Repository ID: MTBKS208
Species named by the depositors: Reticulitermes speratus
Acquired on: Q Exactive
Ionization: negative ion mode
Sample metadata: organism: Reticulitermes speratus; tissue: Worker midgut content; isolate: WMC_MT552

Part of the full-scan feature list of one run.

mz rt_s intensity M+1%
344.945 3227 1.4e4 -
348.869 3227 1.4e4 -
515.787 3229 1.7e4 -
357.879 3229 1.5e4 -
326.830 3231 4.0e4 -
382.882 3231 3.9e4 -
537.747 3231 3.3e4 -
483.793 3231 3.2e4 -
308.858 3231 2.8e4 -
280.983 3231 2.7e4 -
452.789 3231 2.6e4 -
339.838 3231 1.6e4 -
596.107 3231 1.5e4 -
471.836 3233 1.8e4 -
369.843 3233 1.7e4 -
507.796 3236 1.7e4 -
434.036 3238 1.7e4 -
642.285 3238 1.6e4 -
293.176 3240 3.3e4 -
357.978 3240 2.2e4 -
397.908 3240 2.2e4 -
488.754 3240 2.0e4 -
744.670 3240 1.8e4 -
520.776 3240 1.7e4 -
372.008 3240 1.5e4 -
551.747 3243 1.7e4 -
513.839 3245 1.4e4 -
244.985 3247 1.7e4 -
521.773 3249 4.2e4 -
404.846 3249 3.3e4 -
340.854 3249 2.9e4 -
426.838 3249 2.4e4 -
321.872 3249 2.3e4 -
358.851 3249 2.1e4 -
278.902 3249 1.6e4 -
333.939 3249 1.5e4 -
479.021 3249 1.4e4 -
503.946 3251 1.4e4 -
261.851 3255 2.0e4 -
411.917 3255 1.6e4 -
332.883 3258 1.5e4 -
438.928 3258 1.4e4 -
431.996 3260 1.9e4 -
641.793 3261 1.6e4 -
466.864 3261 1.5e4 -
231.006 3264 1.5e4 -
434.892 3266 1.7e4 -
610.266 3266 1.5e4 -
378.981 3266 1.4e4 -
382.882 3267 3.2e4 -
410.864 3267 1.4e4 -
395.927 3269 1.4e4 -
305.936 3271 3.6e4 -
587.856 3271 1.7e4 -
495.051 3271 1.5e4 -
333.939 3271 1.4e4 -
662.712 3277 1.8e4 -
334.956 3277 1.6e4 -
371.900 3281 1.5e4 -
397.908 3281 1.4e4 -
300.003 3283 1.4e4 -
424.929 3285 3.6e4 -
470.934 3285 3.5e4 -
321.908 3285 3.3e4 -
537.747 3285 2.6e4 -
339.838 3285 2.5e4 -
451.791 3285 2.5e4 -
404.846 3285 2.2e4 -
511.839 3285 1.9e4 -
323.001 3285 1.6e4 -
395.908 3287 3.5e4 -
466.794 3287 2.4e4 -
644.713 3287 2.2e4 -
600.906 3287 1.6e4 -
231.917 3287 1.6e4 -
373.851 3287 1.4e4 -
314.970 3289 2.2e4 -
471.835 3289 1.4e4 -
239.128 3291 1.4e4 -
430.895 3294 1.9e4 -
438.928 3294 1.7e4 -
500.176 3296 3.0e4 -
495.050 3296 2.1e4 -
518.130 3296 2.1e4 -
468.015 3296 1.8e4 -
452.293 3296 1.6e4 -
401.925 3296 1.5e4 -
475.946 3296 1.4e4 -
584.745 3298 2.0e4 -
567.794 3298 1.5e4 -
728.696 3300 1.7e4 -
312.172 3302 2.7e4 -
282.950 3302 2.6e4 -
653.314 3302 2.3e4 -
637.703 3302 1.5e4 -
670.816 3302 1.4e4 -
326.829 3304 3.4e4 -
340.854 3304 3.2e4 -
469.926 3304 3.0e4 -
328.829 3304 2.2e4 -
